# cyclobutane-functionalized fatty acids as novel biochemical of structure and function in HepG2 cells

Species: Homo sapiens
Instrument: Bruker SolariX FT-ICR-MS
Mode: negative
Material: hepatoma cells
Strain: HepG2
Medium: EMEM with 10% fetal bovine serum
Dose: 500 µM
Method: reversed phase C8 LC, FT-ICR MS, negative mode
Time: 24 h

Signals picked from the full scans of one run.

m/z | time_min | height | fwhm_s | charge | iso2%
384.273 | 27.32 | 9.0e4 | 18 | - | -
751.514 | 27.34 | 1.3e5 | 16 | - | -
774.492 | 27.35 | 1.1e5 | 14 | - | -
838.560 | 27.37 | 9.8e4 | 7 | - | -
276.875 | 27.37 | 6.3e4 | 4 | - | -
865.534 | 27.40 | 1.3e5 | 12 | - | -
774.529 | 27.40 | 1.2e5 | 18 | - | -
700.514 | 27.41 | 1.1e5 | 17 | - | -
717.512 | 27.43 | 7.8e4 | 10 | - | -
726.528 | 27.44 | 1.2e5 | 20 | 1 | -
279.532 | 27.44 | 7.5e4 | 20 | - | -
741.511 | 27.46 | 8.9e4 | 15 | - | -
845.653 | 27.46 | 8.8e4 | 6 | - | -
856.563 | 27.47 | 1.1e5 | 11 | - | -
807.575 | 27.47 | 1.0e5 | 11 | - | -
1526.043 | 27.50 | 1.3e5 | 19 | - | -
838.518 | 27.50 | 1.3e5 | 23 | - | -
258.858 | 27.50 | 5.7e4 | 5 | - | -
878.569 | 27.53 | 7.9e4 | 4 | - | -
846.472 | 27.55 | 9.6e4 | 5 | - | -
838.560 | 27.59 | 8.9e4 | 12 | - | -
513.080 | 27.59 | 7.8e4 | 16 | - | -
981.100 | 27.61 | 1.2e5 | 7 | - | -
782.552 | 27.61 | 1.2e5 | 20 | - | -
1475.018 | 27.62 | 1.4e5 | 8 | - | -
786.509 | 27.62 | 1.0e5 | 8 | - | -
153.719 | 27.64 | 1.2e5 | 19 | - | -
769.587 | 27.64 | 9.9e4 | 6 | - | -
249.533 | 27.64 | 6.9e4 | 10 | - | -
805.515 | 27.65 | 1.2e5 | 15 | - | -
818.571 | 27.65 | 9.8e4 | 11 | - | -
742.567 | 27.67 | 1.3e5 | 15 | - | -
248.191 | 27.67 | 7.2e4 | 13 | - | -
1526.043 | 27.68 | 1.4e5 | 11 | - | -
371.265 | 27.68 | 1.0e5 | 15 | - | -
148.515 | 27.68 | 9.5e4 | 17 | - | -
1473.059 | 27.70 | 1.1e5 | 7 | - | -
512.745 | 27.70 | 9.7e4 | 13 | - | -
256.197 | 27.70 | 8.6e4 | 11 | - | -
743.561 | 27.71 | 9.1e4 | 13 | - | -
742.478 | 27.72 | 1.3e5 | 19 | - | -
859.670 | 27.74 | 7.9e4 | 7 | - | -
878.567 | 27.77 | 9.9e4 | 7 | - | -
1474.019 | 27.78 | 1.1e5 | 8 | - | -
1530.066 | 27.78 | 9.8e4 | 5 | - | -
714.492 | 27.80 | 1.1e5 | 8 | - | -
853.558 | 27.80 | 9.0e4 | 7 | - | -
767.524 | 27.84 | 9.1e4 | 4 | - | -
359.277 | 27.92 | 9.6e4 | 8 | - | -
753.547 | 27.92 | 8.9e4 | 13 | - | -
776.545 | 27.98 | 1.4e5 | 4 | - | -
813.529 | 27.99 | 1.0e5 | 6 | - | -
804.542 | 27.99 | 9.3e4 | 10 | - | -
718.469 | 27.99 | 9.2e4 | 6 | - | -
276.875 | 27.99 | 7.4e4 | 46 | - | -
1516.058 | 28.04 | 1.3e5 | 7 | - | -
865.533 | 28.04 | 1.2e5 | 22 | - | -
884.603 | 28.04 | 1.0e5 | 13 | - | -
372.286 | 28.04 | 8.2e4 | 20 | - | -
258.186 | 28.05 | 6.6e4 | 14 | - | -
240.191 | 28.05 | 6.5e4 | 16 | - | -
1477.034 | 28.08 | 1.4e5 | 20 | - | -
1530.078 | 28.10 | 1.4e5 | 6 | - | -
830.550 | 28.10 | 1.2e5 | 21 | - | -
359.266 | 28.11 | 9.9e4 | 19 | - | -
797.570 | 28.13 | 1.2e5 | 14 | - | -
143.715 | 28.13 | 9.4e4 | 22 | - | -
1476.031 | 28.14 | 1.3e5 | 13 | - | -
788.526 | 28.14 | 1.2e5 | 13 | - | -
718.575 | 28.14 | 1.1e5 | 18 | - | -
720.514 | 28.16 | 1.2e5 | 15 | - | -
981.099 | 28.19 | 1.1e5 | 27 | - | -
756.537 | 28.20 | 1.3e5 | 14 | - | -
258.858 | 28.20 | 7.0e4 | 25 | - | -
776.509 | 28.25 | 1.4e5 | 8 | - | -
830.550 | 28.32 | 8.8e4 | 8 | - | -
905.703 | 28.43 | 9.3e4 | 5 | - | -
443.879 | 28.56 | 8.9e4 | 13 | 2 | -
975.736 | 28.64 | 1.0e5 | 13 | - | -
904.700 | 28.67 | 1.3e5 | 5 | - | -
874.698 | 28.70 | 1.2e5 | 9 | - | -
756.538 | 28.72 | 7.4e4 | 9 | - | -
794.521 | 28.78 | 9.4e4 | 10 | - | -
750.512 | 28.80 | 1.2e5 | 24 | - | -
770.553 | 28.80 | 1.0e5 | 19 | - | -
951.737 | 28.83 | 1.4e5 | 18 | - | -
1024.795 | 28.83 | 1.1e5 | 10 | - | -
828.556 | 28.84 | 1.0e5 | 13 | - | -
883.602 | 28.84 | 8.9e4 | 9 | - | -
961.697 | 28.86 | 1.1e5 | 5 | - | -
952.741 | 28.87 | 1.2e5 | 12 | - | -
978.756 | 28.90 | 1.4e5 | 16 | - | -
838.538 | 28.92 | 1.2e5 | 16 | - | -
671.069 | 28.93 | 1.3e5 | 50 | - | -
955.759 | 28.96 | 1.3e5 | 11 | - | -
1030.784 | 28.98 | 1.1e5 | 15 | - | -
985.696 | 29.01 | 1.2e5 | 13 | - | -
1004.769 | 29.05 | 1.2e5 | 11 | - | -
986.699 | 29.05 | 1.1e5 | 6 | - | -
770.552 | 29.10 | 1.1e5 | 11 | - | -
718.524 | 29.13 | 1.1e5 | 6 | - | -
397.295 | 29.13 | 8.2e4 | 36 | - | -
883.601 | 29.14 | 8.3e4 | 13 | - | -
794.602 | 29.16 | 8.4e4 | 5 | - | -
948.551 | 29.31 | 1.3e5 | 11 | - | -
1018.740 | 29.34 | 1.3e5 | 8 | - | -
1015.714 | 29.35 | 1.1e5 | 4 | - | -
967.769 | 29.35 | 9.0e4 | 10 | - | -
1006.786 | 29.43 | 1.2e5 | 11 | - | -
949.558 | 29.44 | 8.2e4 | 7 | - | -
827.084 | 29.55 | 1.2e5 | 38 | - | -
318.614 | 29.58 | 1.3e5 | 12 | 3 | -
347.281 | 29.61 | 7.6e4 | 5 | - | -
887.710 | 29.62 | 8.3e4 | 6 | - | -
771.555 | 29.64 | 1.1e5 | 9 | - | -
969.783 | 29.68 | 8.5e4 | 5 | - | -
650.289 | 29.70 | 1.1e5 | 4 | - | -
1011.809 | 29.74 | 1.1e5 | 9 | - | -
503.929 | 29.76 | 9.6e4 | 12 | 2 | -
1009.772 | 29.80 | 1.4e5 | 11 | - | -
981.100 | 29.83 | 9.2e4 | 6 | - | -
650.207 | 29.91 | 7.3e4 | 7 | - | -
264.867 | 29.92 | 6.6e4 | 16 | - | -
956.772 | 29.94 | 1.4e5 | 12 | - | -
1041.756 | 30.00 | 1.1e5 | 13 | - | -
887.710 | 30.04 | 1.4e5 | 20 | - | -
858.592 | 30.06 | 1.0e5 | 13 | - | -
838.539 | 30.06 | 9.7e4 | 12 | - | -
883.604 | 30.06 | 8.4e4 | 8 | - | -
806.572 | 30.13 | 8.6e4 | 8 | - | -
770.570 | 30.17 | 1.1e5 | 6 | - | -
742.522 | 30.17 | 1.1e5 | 7 | - | -
815.542 | 30.19 | 1.1e5 | 7 | - | -
858.605 | 30.25 | 9.5e4 | 9 | - | -
768.537 | 30.26 | 1.1e5 | 9 | - | -
857.653 | 30.28 | 1.2e5 | 22 | - | -
956.774 | 30.29 | 1.1e5 | 11 | - | -
838.537 | 30.29 | 9.0e4 | 6 | - | -
766.522 | 30.31 | 1.1e5 | 8 | - | -
827.084 | 30.31 | 1.1e5 | 30 | - | -
775.514 | 30.40 | 1.2e5 | 20 | - | -
828.555 | 30.43 | 1.2e5 | 43 | - | -
806.573 | 30.46 | 1.0e5 | 13 | - | -
256.867 | 30.46 | 9.3e4 | 48 | - | -
766.522 | 30.50 | 8.7e4 | 13 | - | -
769.540 | 30.52 | 9.6e4 | 10 | - | -
998.770 | 30.53 | 1.0e5 | 8 | - | -
857.652 | 30.56 | 1.1e5 | 14 | - | -
982.785 | 30.58 | 1.3e5 | 6 | - | -
981.100 | 30.58 | 1.2e5 | 10 | - | -
773.561 | 30.58 | 9.6e4 | 9 | - | -
768.536 | 30.59 | 1.3e5 | 12 | - | -
1025.790 | 30.61 | 1.2e5 | 18 | - | -
838.538 | 30.65 | 9.3e4 | 13 | - | -
981.784 | 30.67 | 9.6e4 | 11 | - | -
800.526 | 30.68 | 1.1e5 | 15 | - | -
858.591 | 30.71 | 1.2e5 | 12 | - | -
956.772 | 30.71 | 1.1e5 | 7 | - | -
808.565 | 30.80 | 8.9e4 | 30 | - | -
815.544 | 30.82 | 1.0e5 | 12 | - | -
806.572 | 30.86 | 8.2e4 | 6 | - | -
827.083 | 30.98 | 1.3e5 | 43 | - | -
258.858 | 31.06 | 5.2e4 | 8 | - | -
776.508 | 31.07 | 9.5e4 | 12 | - | -
768.537 | 31.09 | 1.3e5 | 40 | - | -
815.544 | 31.12 | 8.7e4 | 6 | - | -
766.521 | 31.16 | 1.1e5 | 23 | - | -
751.516 | 31.19 | 8.1e4 | 11 | - | -
883.602 | 31.21 | 1.1e5 | 10 | - | -
772.571 | 31.24 | 7.7e4 | 11 | - | -
1024.786 | 31.31 | 9.7e4 | 8 | - | -
847.557 | 31.32 | 7.6e4 | 7 | - | -
776.508 | 31.43 | 1.0e5 | 23 | - | -
804.545 | 31.43 | 7.7e4 | 10 | - | -
776.545 | 31.47 | 7.2e4 | 4 | - | -
829.558 | 31.59 | 8.9e4 | 19 | - | -
258.858 | 31.65 | 6.8e4 | 13 | - | -
749.565 | 31.67 | 1.0e5 | 10 | - | -
751.515 | 31.68 | 1.1e5 | 9 | - | -
857.653 | 31.73 | 1.2e5 | 11 | - | -
650.412 | 31.73 | 7.1e4 | 8 | - | -
854.569 | 31.77 | 1.1e5 | 21 | - | -
858.590 | 31.79 | 9.7e4 | 13 | - | -
883.603 | 31.80 | 9.8e4 | 14 | - | -
459.196 | 31.82 | 8.1e4 | 39 | - | -
258.858 | 31.83 | 6.7e4 | 10 | - | -
800.524 | 31.85 | 9.1e4 | 14 | - | -
766.522 | 31.89 | 9.6e4 | 11 | - | -
883.603 | 31.95 | 9.1e4 | 7 | - | -
830.549 | 31.95 | 8.8e4 | 6 | - | -
858.589 | 31.98 | 1.1e5 | 8 | - | -
806.573 | 32.00 | 1.1e5 | 15 | - | -
857.652 | 32.04 | 1.1e5 | 19 | - | -
749.565 | 32.07 | 8.1e4 | 12 | - | -
750.568 | 32.09 | 6.9e4 | 7 | - | -
258.858 | 32.10 | 5.8e4 | 22 | - | -
276.875 | 32.13 | 6.8e4 | 39 | - | -
854.568 | 32.18 | 1.2e5 | 8 | - | -
830.592 | 32.18 | 8.5e4 | 9 | - | -
751.515 | 32.25 | 1.2e5 | 27 | - | -
768.537 | 32.33 | 8.0e4 | 14 | - | -
827.085 | 32.37 | 1.2e5 | 25 | - | -
749.566 | 32.43 | 1.3e5 | 9 | - | -
847.560 | 32.43 | 1.2e5 | 49 | - | -
751.515 | 32.46 | 1.1e5 | 13 | - | -
829.558 | 32.47 | 1.2e5 | 15 | - | -
854.569 | 32.50 | 1.4e5 | 8 | - | -
793.516 | 32.50 | 1.1e5 | 14 | - | -
276.875 | 32.50 | 6.8e4 | 9 | - | -
857.652 | 32.61 | 1.1e5 | 13 | - | -
806.572 | 32.61 | 8.4e4 | 10 | - | -
258.858 | 32.64 | 6.8e4 | 4 | - | -
793.516 | 32.68 | 1.1e5 | 18 | - | -
804.545 | 32.68 | 9.9e4 | 12 | - | -
768.537 | 32.68 | 9.4e4 | 9 | - | -
852.553 | 32.68 | 8.4e4 | 9 | - | -
829.558 | 32.74 | 1.1e5 | 35 | - | -
854.569 | 32.83 | 1.2e5 | 11 | - | -
830.550 | 32.83 | 1.1e5 | 5 | - | -
857.652 | 32.88 | 1.0e5 | 4 | - | -
751.516 | 32.91 | 1.2e5 | 26 | - | -
804.545 | 32.91 | 1.1e5 | 11 | - | -
768.536 | 32.94 | 1.4e5 | 29 | - | -
827.083 | 32.94 | 1.1e5 | 25 | - | -
776.508 | 32.97 | 8.2e4 | 15 | - | -
858.589 | 33.00 | 9.8e4 | 9 | - | -
807.577 | 33.00 | 7.1e4 | 6 | - | -
857.653 | 33.09 | 1.1e5 | 16 | - | -
827.084 | 33.12 | 1.3e5 | 20 | - | -
740.507 | 33.12 | 1.0e5 | 4 | - | -
793.516 | 33.16 | 1.1e5 | 17 | - | -
830.550 | 33.21 | 1.0e5 | 15 | - | -
830.592 | 33.24 | 1.0e5 | 6 | - | -
459.196 | 33.24 | 6.8e4 | 9 | - | -
276.875 | 33.28 | 7.2e4 | 28 | - | -
883.601 | 33.30 | 9.6e4 | 6 | - | -
775.514 | 33.36 | 1.1e5 | 33 | - | -
829.558 | 33.42 | 9.8e4 | 4 | - | -
751.516 | 33.43 | 1.2e5 | 9 | - | -
806.572 | 33.45 | 1.4e5 | 4 | - | -
804.544 | 33.49 | 8.1e4 | 14 | - | -
857.652 | 33.51 | 1.1e5 | 15 | - | -
794.551 | 33.57 | 1.2e5 | 36 | - | -
775.514 | 33.60 | 1.4e5 | 28 | - | -
854.569 | 33.60 | 1.2e5 | 7 | - | -
830.592 | 33.63 | 9.5e4 | 7 | - | -
981.097 | 33.64 | 7.5e4 | 6 | - | -
806.571 | 33.66 | 1.2e5 | 15 | - | -
258.858 | 33.66 | 8.5e4 | 40 | - | -
766.522 | 33.67 | 9.3e4 | 9 | - | -
844.510 | 33.69 | 9.6e4 | 12 | - | -
751.516 | 33.73 | 1.4e5 | 10 | - | -
829.558 | 33.73 | 1.3e5 | 29 | - | -
776.508 | 33.73 | 1.1e5 | 52 | - | -
854.570 | 33.75 | 1.2e5 | 5 | - | -
814.540 | 33.76 | 1.3e5 | 39 | - | -
857.652 | 33.76 | 1.3e5 | 40 | - | -
858.588 | 33.85 | 1.1e5 | 6 | - | -
854.569 | 33.93 | 1.1e5 | 4 | - | -
742.522 | 33.93 | 9.9e4 | 16 | - | -
852.553 | 33.94 | 7.9e4 | 7 | - | -
883.603 | 33.97 | 1.0e5 | 21 | - | -
829.559 | 34.07 | 1.1e5 | 8 | - | -
768.536 | 34.10 | 9.1e4 | 10 | - | -
830.549 | 34.13 | 1.2e5 | 22 | - | -
830.592 | 34.16 | 8.1e4 | 16 | - | -
981.100 | 34.19 | 7.1e4 | 4 | - | -
819.530 | 34.24 | 6.8e4 | 14 | - | -
858.590 | 34.27 | 1.2e5 | 4 | - | -
800.524 | 34.28 | 8.9e4 | 10 | - | -
742.522 | 34.30 | 1.0e5 | 5 | - | -
768.537 | 34.33 | 1.0e5 | 7 | - | -
776.545 | 34.33 | 1.0e5 | 11 | - | -
806.572 | 34.36 | 1.3e5 | 55 | - | -
751.515 | 34.40 | 1.1e5 | 5 | - | -
814.540 | 34.42 | 1.2e5 | 44 | - | -
794.551 | 34.48 | 9.8e4 | 12 | - | -
671.068 | 34.55 | 1.2e5 | 74 | - | -
742.522 | 34.55 | 9.1e4 | 5 | - | -
819.529 | 34.57 | 1.0e5 | 12 | - | -
751.515 | 34.66 | 1.1e5 | 28 | - | -
258.858 | 34.69 | 7.6e4 | 118 | - | -
459.197 | 34.75 | 7.1e4 | 6 | - | -
858.589 | 34.81 | 1.3e5 | 13 | - | -
768.536 | 34.87 | 1.1e5 | 5 | - | -
775.513 | 34.97 | 9.0e4 | 4 | - | -
830.592 | 35.02 | 9.5e4 | 17 | - | -
883.603 | 35.09 | 9.1e4 | 11 | - | -
750.568 | 35.11 | 9.2e4 | 12 | - | -
854.569 | 35.18 | 1.4e5 | 13 | - | -
768.537 | 35.20 | 1.2e5 | 6 | - | -
981.098 | 35.26 | 8.5e4 | 6 | - | -
830.550 | 35.27 | 1.2e5 | 31 | - | -
750.567 | 35.35 | 1.0e5 | 7 | - | -
848.562 | 35.36 | 1.0e5 | 6 | - | -
794.550 | 35.39 | 9.3e4 | 7 | - | -
459.197 | 35.44 | 1.0e5 | 22 | - | -
768.537 | 35.44 | 8.0e4 | 10 | - | -
776.508 | 35.47 | 1.3e5 | 65 | - | -
858.589 | 35.51 | 1.4e5 | 13 | - | -
750.568 | 35.54 | 8.7e4 | 14 | - | -
794.551 | 35.56 | 1.1e5 | 30 | - | -
981.101 | 35.65 | 1.2e5 | 7 | - | -
858.654 | 35.66 | 7.5e4 | 9 | - | -
830.591 | 35.75 | 1.1e5 | 13 | - | -
776.546 | 35.75 | 8.7e4 | 11 | - | -
857.652 | 35.79 | 1.2e5 | 43 | - | -
804.547 | 35.84 | 9.6e4 | 12 | - | -
883.602 | 35.84 | 9.3e4 | 9 | - | -
858.601 | 35.93 | 1.3e5 | 16 | - | -
844.510 | 35.94 | 8.9e4 | 8 | - | -
854.569 | 36.08 | 9.7e4 | 19 | - | -
768.536 | 36.08 | 9.3e4 | 14 | - | -
794.551 | 36.14 | 1.1e5 | 12 | - | -
844.510 | 36.18 | 1.0e5 | 9 | - | -
804.545 | 36.20 | 1.1e5 | 12 | - | -
768.537 | 36.21 | 1.1e5 | 21 | - | -
827.084 | 36.26 | 1.2e5 | 45 | - | -
858.600 | 36.29 | 1.2e5 | 5 | - | -
830.592 | 36.29 | 8.9e4 | 22 | - | -
276.875 | 36.30 | 8.2e4 | 222 | - | -
223.036 | 36.35 | 6.3e4 | 11 | - | -
776.508 | 36.36 | 1.1e5 | 39 | - | -
804.546 | 36.38 | 9.7e4 | 10 | - | -
459.197 | 36.38 | 9.3e4 | 15 | - | -
740.505 | 36.39 | 8.0e4 | 9 | - | -
898.554 | 36.47 | 8.7e4 | 6 | - | -
827.084 | 36.54 | 1.3e5 | 40 | - | -
794.551 | 36.54 | 9.7e4 | 7 | - | -
883.602 | 36.75 | 1.1e5 | 4 | - | -
858.601 | 36.84 | 8.7e4 | 8 | - | -
898.553 | 36.86 | 1.1e5 | 15 | - | -
854.570 | 36.89 | 1.2e5 | 5 | - | -
844.511 | 36.95 | 1.3e5 | 68 | - | -
858.590 | 36.98 | 1.2e5 | 6 | - | -
258.858 | 36.98 | 7.7e4 | 64 | - | -
806.572 | 36.99 | 1.3e5 | 8 | - | -
830.592 | 36.99 | 1.1e5 | 24 | - | -
742.524 | 37.05 | 1.2e5 | 7 | - | -
981.097 | 37.20 | 8.5e4 | 7 | - | -
794.552 | 37.23 | 9.4e4 | 14 | - | -
751.515 | 37.29 | 1.2e5 | 5 | - | -
827.084 | 37.30 | 1.1e5 | 9 | - | -
742.523 | 37.30 | 9.2e4 | 13 | - | -
804.545 | 37.36 | 1.2e5 | 12 | - | -
858.603 | 37.38 | 1.1e5 | 8 | - | -
459.196 | 37.38 | 8.0e4 | 29 | - | -
748.552 | 37.41 | 1.2e5 | 18 | - | -
768.537 | 37.50 | 8.8e4 | 13 | - | -
883.602 | 37.56 | 1.1e5 | 4 | - | -
776.545 | 37.57 | 8.9e4 | 10 | - | -
750.568 | 37.65 | 1.1e5 | 16 | - | -
830.592 | 37.69 | 9.2e4 | 6 | - | -
830.549 | 37.71 | 1.2e5 | 8 | - | -
751.515 | 37.72 | 1.4e5 | 29 | - | -
748.552 | 37.74 | 1.2e5 | 23 | - | -
742.523 | 37.77 | 1.2e5 | 5 | - | -
793.516 | 37.81 | 1.4e5 | 31 | - | -
854.570 | 37.84 | 9.4e4 | 10 | - | -
827.084 | 37.98 | 1.3e5 | 35 | - | -
830.592 | 37.98 | 1.1e5 | 19 | - | -
981.099 | 37.99 | 9.2e4 | 11 | - | -
1395.872 | 38.01 | 1.3e5 | 7 | - | -
258.858 | 38.05 | 7.1e4 | 64 | - | -
858.602 | 38.07 | 9.8e4 | 7 | - | -
807.576 | 38.07 | 7.8e4 | 12 | - | -
804.545 | 38.10 | 9.1e4 | 18 | - | -
671.068 | 38.11 | 1.4e5 | 39 | - | -
828.086 | 38.19 | 8.3e4 | 13 | - | -
830.592 | 38.23 | 1.3e5 | 4 | - | -
751.515 | 38.23 | 1.2e5 | 54 | - | -
827.084 | 38.26 | 1.4e5 | 63 | - | -
844.510 | 38.28 | 1.3e5 | 74 | - | -
776.508 | 38.32 | 1.1e5 | 22 | - | -
858.602 | 38.32 | 8.6e4 | 6 | - | -
830.592 | 38.51 | 1.0e5 | 23 | - | -
774.510 | 38.56 | 1.0e5 | 39 | - | -
776.508 | 38.68 | 9.8e4 | 11 | - | -
804.545 | 38.69 | 9.8e4 | 32 | - | -
740.507 | 38.69 | 9.5e4 | 9 | - | -
847.559 | 38.75 | 1.3e5 | 51 | - | -
794.551 | 38.75 | 1.1e5 | 24 | - | -
898.554 | 38.81 | 1.4e5 | 75 | - | -
750.568 | 38.81 | 1.0e5 | 23 | - | -
794.520 | 38.83 | 8.3e4 | 7 | - | -
1422.891 | 38.84 | 1.1e5 | 21 | - | -
748.552 | 38.89 | 1.2e5 | 22 | - | -
807.576 | 38.92 | 1.3e5 | 13 | - | -
459.196 | 38.92 | 9.0e4 | 27 | - | -
1370.863 | 38.93 | 1.4e5 | 4 | - | -
650.771 | 38.95 | 5.5e4 | 7 | - | -
671.068 | 38.99 | 1.3e5 | 9 | - | -
858.657 | 39.01 | 7.6e4 | 12 | - | -
258.858 | 39.02 | 5.9e4 | 13 | - | -
768.537 | 39.04 | 1.0e5 | 12 | - | -
1370.862 | 39.11 | 7.8e4 | 9 | - | -
671.068 | 39.17 | 1.1e5 | 7 | - | -
981.100 | 39.17 | 8.4e4 | 7 | - | -
804.545 | 39.22 | 1.1e5 | 12 | - | -
750.568 | 39.23 | 1.1e5 | 13 | - | -
